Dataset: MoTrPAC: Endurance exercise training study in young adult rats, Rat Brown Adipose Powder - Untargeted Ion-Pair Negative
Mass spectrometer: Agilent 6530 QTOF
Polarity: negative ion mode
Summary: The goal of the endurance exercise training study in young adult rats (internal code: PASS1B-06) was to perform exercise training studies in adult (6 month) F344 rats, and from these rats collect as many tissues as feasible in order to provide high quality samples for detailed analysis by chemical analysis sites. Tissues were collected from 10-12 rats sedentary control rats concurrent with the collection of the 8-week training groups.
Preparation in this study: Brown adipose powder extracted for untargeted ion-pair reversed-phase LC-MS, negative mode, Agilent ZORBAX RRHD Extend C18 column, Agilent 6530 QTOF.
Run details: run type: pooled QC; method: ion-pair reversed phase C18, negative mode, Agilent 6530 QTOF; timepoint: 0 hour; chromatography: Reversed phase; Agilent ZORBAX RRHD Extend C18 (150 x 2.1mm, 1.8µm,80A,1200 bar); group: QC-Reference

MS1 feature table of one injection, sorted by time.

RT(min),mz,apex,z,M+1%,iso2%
5.57,371.005,2.0e3,-,-,-
5.57,480.882,1.9e3,-,-,-
5.58,232.976,4.3e3,-,-,-
5.58,362.292,3.8e3,-,-,-
5.58,504.934,2.9e3,-,-,-
5.58,492.949,1.9e3,-,-,-
5.62,201.958,3.3e3,-,-,-
5.62,433.177,3.1e3,-,-,-
5.62,505.935,1.8e3,-,-,-
5.62,391.167,1.7e3,-,-,-
5.63,118.925,4.2e3,-,-,-
5.63,485.032,3.6e3,-,-,-
5.63,390.965,2.7e3,-,-,-
5.63,486.034,2.1e3,-,-,-
5.63,363.921,2.1e3,-,-,-
5.63,258.864,2.1e3,-,-,-
5.65,730.203,6.4e3,1,32,-
5.65,748.124,5.7e3,1,46,-
5.65,406.097,3.2e3,-,-,-
5.65,701.112,3.2e3,1,52,-
5.65,209.963,1.8e3,-,-,-
5.67,363.974,4.5e3,-,-,-
5.67,377.005,4.0e3,-,-,-
5.67,424.019,2.8e3,-,-,-
5.67,288.950,2.4e3,-,-,-
5.67,459.008,1.7e3,-,-,-
5.68,449.975,3.2e3,-,-,-
5.68,202.929,2.1e3,-,-,-
5.68,551.021,2.0e3,-,-,-
5.70,435.961,5.7e3,-,-,-
5.70,142.998,5.6e3,-,-,-
5.70,496.025,5.2e3,1,21,48
5.70,303.953,5.1e3,-,-,-
5.70,586.098,4.6e3,-,-,-
5.70,481.953,4.5e3,-,-,-
5.70,493.017,3.7e3,-,-,-
5.70,99.009,3.5e3,-,-,-
5.70,533.186,3.4e3,-,-,-
5.70,129.020,3.3e3,-,-,-
5.70,445.977,3.3e3,-,-,-
5.70,347.026,3.2e3,-,-,-
5.70,399.941,2.6e3,-,-,-
5.70,436.948,2.3e3,-,-,-
5.70,349.012,2.2e3,-,-,-
5.70,417.948,2.2e3,-,-,-
5.70,521.961,2.1e3,-,-,-
5.70,270.978,2.0e3,-,-,-
5.70,510.969,1.9e3,-,-,-
5.70,483.953,1.9e3,-,-,-
5.70,112.989,1.9e3,-,-,-
5.70,669.013,1.7e3,-,-,-
5.70,352.981,1.7e3,-,-,-
5.72,302.066,4.4e3,-,-,-
5.72,475.010,4.2e3,-,-,-
5.72,380.030,4.1e3,-,-,-
5.72,399.028,3.9e3,-,-,-
5.72,464.032,2.9e3,-,-,-
5.72,521.047,2.8e3,-,-,-
5.72,554.984,2.6e3,1,46,-
5.72,593.030,2.5e3,-,-,-
5.72,509.964,1.8e3,-,-,-
5.72,317.968,1.8e3,-,-,-
5.72,370.952,1.8e3,-,-,-
5.72,593.950,1.7e3,-,-,-
5.72,413.001,1.7e3,-,-,-
5.73,312.095,2.1e3,-,-,-
5.73,330.999,1.9e3,-,-,-
5.73,479.912,1.7e3,-,-,-
5.77,211.960,2.7e3,-,-,-
5.78,318.975,1.7e3,-,-,-
5.83,251.975,4.8e3,-,-,-
5.83,263.994,3.9e3,-,-,-
5.83,306.084,2.0e3,-,-,-
5.85,132.925,7.2e3,-,-,-
5.85,131.944,2.6e3,-,-,-
5.85,171.945,2.4e3,-,-,-
5.85,131.927,2.1e3,-,-,-
5.87,102.977,7.4e3,-,-,-
5.87,100.935,5.1e3,-,-,-
5.87,119.036,4.1e3,-,-,-
5.87,115.922,4.0e3,-,-,-
5.87,61.990,4.0e3,-,-,-
5.87,103.921,1.7e3,-,-,-
5.88,308.099,5.8e3,-,-,-
5.90,362.292,2.6e3,-,-,-
5.90,396.115,2.1e3,-,-,-
5.90,344.969,2.0e3,-,-,-
5.92,632.206,3.3e3,-,-,-
5.93,316.035,4.0e3,-,-,-
5.93,228.945,1.7e3,-,-,-
5.95,526.824,6.9e3,-,-,-
5.95,346.297,6.5e3,-,-,-
5.95,412.883,6.1e3,-,-,-
5.95,624.801,6.0e3,-,-,-
5.95,446.821,3.2e3,-,-,-
5.95,842.738,2.6e3,-,-,-
5.95,680.045,2.5e3,-,-,-
5.95,147.032,2.2e3,-,-,-
5.95,800.002,2.0e3,-,-,-
5.97,87.010,2.2e3,-,-,-
5.97,101.025,1.9e3,-,-,-
6.00,532.842,5.6e3,-,-,-
6.00,744.759,3.7e3,-,-,-
6.00,216.929,3.7e3,-,-,-
6.00,434.865,3.2e3,-,-,-
6.00,428.847,3.0e3,-,-,-
6.00,630.816,2.7e3,-,-,-
6.00,646.784,2.7e3,-,-,-
6.02,652.801,2.8e3,-,-,-
6.02,864.718,2.7e3,-,-,-
6.02,668.766,2.5e3,-,-,-
6.02,750.776,2.3e3,-,-,-
6.02,766.741,2.2e3,-,-,-
6.02,548.806,2.1e3,-,-,-
6.02,554.823,2.1e3,-,-,-
6.02,984.678,1.9e3,-,-,-
6.02,886.701,1.7e3,-,-,-
6.03,456.011,6.4e3,-,-,-
6.03,458.008,5.1e3,-,-,-
6.03,137.892,4.5e3,-,-,-
6.03,457.013,3.2e3,-,-,-
6.03,138.893,2.2e3,-,-,-
6.05,401.946,7.3e3,1,30,-
6.05,132.901,6.8e3,-,-,-
6.05,957.971,4.1e3,-,-,-
6.05,272.794,1.7e3,-,-,-
6.07,436.944,2.7e3,1,43,85
6.08,153.869,5.0e3,-,-,-
6.08,611.145,2.3e3,-,-,-
6.10,400.950,3.4e3,-,-,-
6.15,94.925,2.2e3,-,-,-
6.17,155.866,4.1e3,-,-,-
6.17,270.797,1.8e3,-,-,-
6.18,72.944,7.6e3,-,-,-
6.20,92.928,2.9e3,-,-,-
6.20,146.867,2.9e3,-,-,-
6.23,144.870,3.5e3,-,-,-
6.25,956.975,2.9e3,-,-,-
6.32,299.007,3.1e3,-,-,-
6.32,192.958,2.0e3,-,-,-
6.37,310.045,4.0e3,-,-,-
6.37,308.038,2.5e3,-,-,-
6.38,197.808,3.3e3,-,-,-
6.38,195.811,2.7e3,-,-,-
6.38,199.804,1.9e3,-,-,-
6.40,1010.026,6.7e3,1,25,-
6.42,406.317,3.6e3,-,-,-
6.42,204.049,3.4e3,-,-,-
6.42,231.968,2.2e3,-,-,-
6.42,370.223,2.1e3,-,-,-
6.42,549.036,2.1e3,-,-,-
6.43,240.049,6.1e3,-,-,-
6.43,346.990,6.1e3,1,16,49
6.43,425.066,5.8e3,-,-,-
6.43,501.050,3.8e3,1,21,-
6.43,395.054,3.7e3,-,-,-
6.43,437.022,3.4e3,-,-,-
6.43,325.008,3.1e3,-,-,-
6.43,422.058,3.0e3,-,-,-
6.45,531.062,4.6e3,1,25,-
6.45,352.062,4.2e3,-,-,-
6.45,471.040,3.5e3,-,-,-
6.45,346.046,3.5e3,-,-,-
6.45,459.003,3.3e3,-,-,-
6.45,365.043,3.1e3,-,-,-
6.45,458.059,3.0e3,-,-,-
6.45,283.042,2.1e3,-,-,-
6.45,426.993,1.8e3,-,-,-
6.45,92.035,1.8e3,-,-,-
6.47,171.027,7.1e3,-,-,-
6.47,441.030,4.9e3,-,-,-
6.47,411.020,4.9e3,-,-,-
6.47,335.034,2.9e3,-,-,-
6.47,477.004,2.8e3,-,-,-
6.47,364.991,2.3e3,-,-,-
6.47,565.018,2.2e3,-,-,-
6.47,252.979,2.1e3,-,-,-
6.47,336.967,2.0e3,-,-,-
6.47,314.983,1.9e3,-,-,-
6.47,417.036,1.9e3,-,-,-
6.47,362.037,1.9e3,-,-,-
6.47,447.046,1.7e3,-,-,-
6.47,320.997,1.7e3,-,-,-
6.48,368.971,3.2e3,-,-,-
6.48,483.018,2.9e3,-,-,-
6.48,401.014,2.9e3,-,-,-
6.48,206.961,2.6e3,-,-,-
6.48,559.003,2.3e3,-,-,-
6.48,182.917,2.1e3,-,-,-
6.48,405.003,1.9e3,-,-,-
6.48,526.959,1.9e3,-,-,-
6.50,371.005,5.1e3,-,-,-
6.50,204.965,5.0e3,-,-,-
6.50,453.007,4.7e3,-,-,-
6.50,444.959,2.5e3,-,-,-
6.50,362.953,1.7e3,-,-,-
6.52,286.969,4.1e3,-,-,-
6.52,180.921,3.7e3,-,-,-
6.52,446.990,3.1e3,-,-,-
6.52,400.976,3.0e3,-,-,-
6.52,493.021,2.8e3,-,-,-
6.52,420.962,1.7e3,-,-,-
6.52,288.965,1.6e3,-,-,-
6.53,229.012,4.4e3,-,-,-
6.53,528.993,2.7e3,-,-,-
6.53,334.977,2.7e3,-,-,-
6.53,210.931,1.8e3,-,-,-
6.53,394.967,1.8e3,-,-,-
6.55,398.981,7.3e3,-,-,-
6.55,498.984,5.5e3,-,-,-
6.55,358.948,4.2e3,-,-,-
6.55,456.996,3.4e3,-,-,-
6.55,587.003,3.0e3,-,-,-
6.55,347.007,2.9e3,-,-,-
6.55,450.974,2.8e3,1,29,-
6.55,522.966,2.6e3,-,-,-
6.55,318.974,2.6e3,-,-,-
6.55,388.956,2.5e3,-,-,-
6.55,371.033,2.5e3,-,-,-
6.55,311.014,2.3e3,-,-,-
6.55,192.959,2.2e3,-,-,-
6.55,556.963,2.1e3,-,-,-
6.55,476.964,1.9e3,-,-,-
6.55,458.969,1.7e3,-,-,-
6.55,490.986,1.6e3,-,-,-
6.57,505.001,7.3e3,-,-,-
6.57,463.012,5.9e3,-,-,-
6.57,236.972,5.7e3,-,-,-
6.57,374.993,5.4e3,-,-,-
6.57,480.983,5.3e3,-,-,-
6.57,416.981,4.7e3,-,-,-
6.57,474.967,4.4e3,-,-,-
6.57,276.942,4.1e3,-,-,-
6.57,392.965,3.6e3,-,-,-
6.57,598.959,2.9e3,-,-,-
6.57,580.987,2.9e3,-,-,-
6.57,200.956,2.8e3,-,-,-
6.57,258.991,2.3e3,-,-,-
6.57,236.947,1.9e3,-,-,-
6.57,306.952,1.8e3,-,-,-
6.57,408.987,1.8e3,-,-,-
6.57,291.990,1.7e3,-,-,-
6.58,316.979,5.6e3,-,-,-
6.58,346.296,4.9e3,-,-,-
6.58,259.022,3.3e3,-,-,-
6.58,445.011,2.6e3,-,-,-
6.58,442.965,2.4e3,-,-,-
6.58,377.052,2.4e3,-,-,-
6.58,482.977,2.2e3,-,-,-
6.58,404.961,1.9e3,-,-,-
6.58,293.176,1.8e3,-,-,-
6.58,451.029,1.7e3,-,-,-
6.58,369.029,1.6e3,-,-,-
6.60,200.954,3.2e3,-,-,-
6.60,347.045,3.2e3,-,-,-
6.60,364.969,2.6e3,-,-,-
6.60,287.024,2.5e3,-,-,-
6.60,323.001,2.5e3,-,-,-
6.60,553.074,2.5e3,-,-,-
6.60,555.087,2.1e3,-,-,-
6.60,148.980,1.9e3,-,-,-
6.60,500.983,1.7e3,-,-,-
6.62,283.069,7.3e3,-,-,-
6.62,525.079,6.9e3,1,28,-
6.62,146.983,5.5e3,-,-,-
6.62,491.113,4.9e3,-,-,-
6.62,543.046,4.7e3,-,-,-
6.62,315.097,4.3e3,-,-,-
6.62,531.090,3.2e3,-,-,-
6.62,391.082,2.9e3,-,-,-
6.62,481.032,2.9e3,-,-,-
6.62,119.947,2.8e3,-,-,-
6.62,383.049,2.6e3,-,-,-
6.62,473.084,2.5e3,-,-,-
6.62,527.068,2.4e3,-,-,-
6.62,543.092,2.3e3,-,-,-
6.62,96.922,2.2e3,-,-,-
6.62,519.059,2.1e3,-,-,-
6.62,627.040,2.1e3,-,-,-
6.62,454.271,1.9e3,-,-,-
6.62,355.001,1.9e3,-,-,-
6.62,643.050,1.7e3,-,-,-
6.62,601.059,1.7e3,-,-,-
6.63,367.089,7.7e3,-,-,-
6.63,407.173,6.7e3,1,33,48
6.63,323.041,6.0e3,-,-,-
6.63,461.046,5.6e3,1,23,-
6.63,449.092,5.2e3,1,25,27
6.63,300.040,5.1e3,-,-,-
6.63,587.143,5.1e3,-,-,-
6.63,307.068,4.6e3,-,-,-
6.63,116.973,4.4e3,-,-,-
6.63,225.065,4.1e3,-,-,-
6.63,117.929,3.9e3,-,-,-
6.63,511.156,3.8e3,-,-,-
6.63,501.060,3.5e3,-,-,-
6.63,567.065,3.4e3,-,-,-
6.63,301.052,3.4e3,-,-,-
6.63,116.051,3.3e3,-,-,-
6.63,589.137,3.2e3,-,-,-
6.63,337.028,3.1e3,-,-,-
6.63,485.064,3.0e3,-,-,-
6.63,619.032,2.8e3,-,-,-
6.63,523.114,2.7e3,-,-,-
6.63,649.208,2.6e3,-,-,-
6.63,321.017,2.5e3,-,-,-
6.63,282.958,2.5e3,-,-,-
6.63,389.070,2.4e3,-,-,-
6.63,369.083,2.4e3,-,-,-
6.63,481.094,2.3e3,-,-,-
6.63,565.091,2.2e3,-,-,-
6.63,667.180,2.2e3,-,-,-
6.63,114.934,2.1e3,-,-,-
6.63,339.023,2.1e3,-,-,-
6.63,513.151,2.0e3,-,-,-
6.63,489.106,2.0e3,-,-,-
6.63,499.066,1.9e3,-,-,-
6.63,539.028,1.8e3,-,-,-
6.63,397.099,1.8e3,-,-,-
6.63,483.090,1.8e3,-,-,-
6.63,563.096,1.7e3,-,-,-
6.63,359.010,1.7e3,-,-,-
6.65,263.037,6.8e3,-,-,-
6.65,343.039,4.0e3,-,-,-
6.65,99.926,3.7e3,-,-,-
6.65,419.027,3.5e3,-,-,-
6.65,342.999,3.1e3,-,-,-
6.65,399.023,3.0e3,-,-,-
6.65,625.045,2.6e3,-,-,-
6.65,173.013,2.2e3,-,-,-
6.65,537.034,2.0e3,-,-,-
6.65,118.927,1.8e3,-,-,-
6.67,469.028,3.5e3,-,-,-
6.67,100.934,3.4e3,-,-,-
6.67,176.988,3.1e3,-,-,-
6.67,271.036,2.4e3,-,-,-
6.67,310.202,2.4e3,-,-,-
6.67,465.049,2.3e3,-,-,-
6.67,131.916,2.1e3,-,-,-
6.67,368.153,2.0e3,-,-,-
6.67,164.889,1.7e3,-,-,-
6.67,411.116,1.7e3,-,-,-
6.67,427.033,1.7e3,-,-,-
6.67,602.995,1.6e3,-,-,-
6.68,305.023,5.8e3,-,-,-
6.68,458.976,3.0e3,-,-,-
6.68,329.111,2.9e3,-,-,-
6.68,358.951,2.8e3,-,-,-
6.68,347.016,2.8e3,-,-,-
6.68,405.099,2.6e3,-,-,-
6.68,587.009,2.4e3,-,-,-
6.68,223.020,2.3e3,-,-,-
6.68,277.181,2.0e3,-,-,-
6.68,431.051,1.8e3,-,-,-
6.68,235.979,1.8e3,-,-,-
6.68,622.977,1.7e3,-,-,-
6.70,425.038,4.9e3,-,-,-
6.70,385.016,3.3e3,-,-,-
6.70,442.982,3.3e3,-,-,-
6.70,464.988,2.9e3,-,-,-
6.70,1051.947,1.7e3,-,-,-
6.72,387.026,5.3e3,-,-,-
6.72,516.957,3.7e3,-,-,-
6.72,402.974,2.5e3,-,-,-
6.72,382.012,2.3e3,-,-,-
6.72,419.058,1.9e3,-,-,-
6.73,358.005,2.4e3,-,-,-
6.73,518.952,2.2e3,-,-,-
6.73,336.965,1.9e3,-,-,-
6.73,510.944,1.8e3,-,-,-
6.73,255.233,1.7e3,-,-,-
6.73,418.960,1.7e3,-,-,-
6.73,638.976,1.6e3,-,-,-
6.75,472.062,7.8e3,-,-,-
6.75,484.959,7.1e3,-,-,-
6.75,270.932,6.6e3,-,-,-
6.75,382.051,6.2e3,-,-,-
6.75,335.013,6.1e3,-,-,-
6.75,438.996,5.5e3,-,-,-
6.75,286.948,5.3e3,-,-,-
6.75,422.958,5.1e3,-,-,-
6.75,390.933,4.9e3,-,-,-
6.75,440.986,4.4e3,-,-,-
6.75,434.951,3.8e3,-,-,-
6.75,566.959,3.7e3,-,-,-
6.75,310.924,3.6e3,-,-,-
6.75,283.020,3.3e3,-,-,-
6.75,308.930,3.1e3,-,-,-
6.75,288.943,3.1e3,-,-,-
6.75,556.967,2.6e3,-,-,-
6.75,464.925,2.6e3,-,-,-
6.75,574.959,2.3e3,-,-,-
6.75,688.040,2.2e3,-,-,-
6.75,466.921,2.1e3,-,-,-
6.75,408.934,2.0e3,-,-,-
6.75,550.952,1.9e3,-,-,-
6.75,582.953,1.9e3,-,-,-
6.75,632.948,1.8e3,-,-,-
6.77,328.999,6.5e3,-,-,-
6.77,494.044,5.6e3,-,-,-
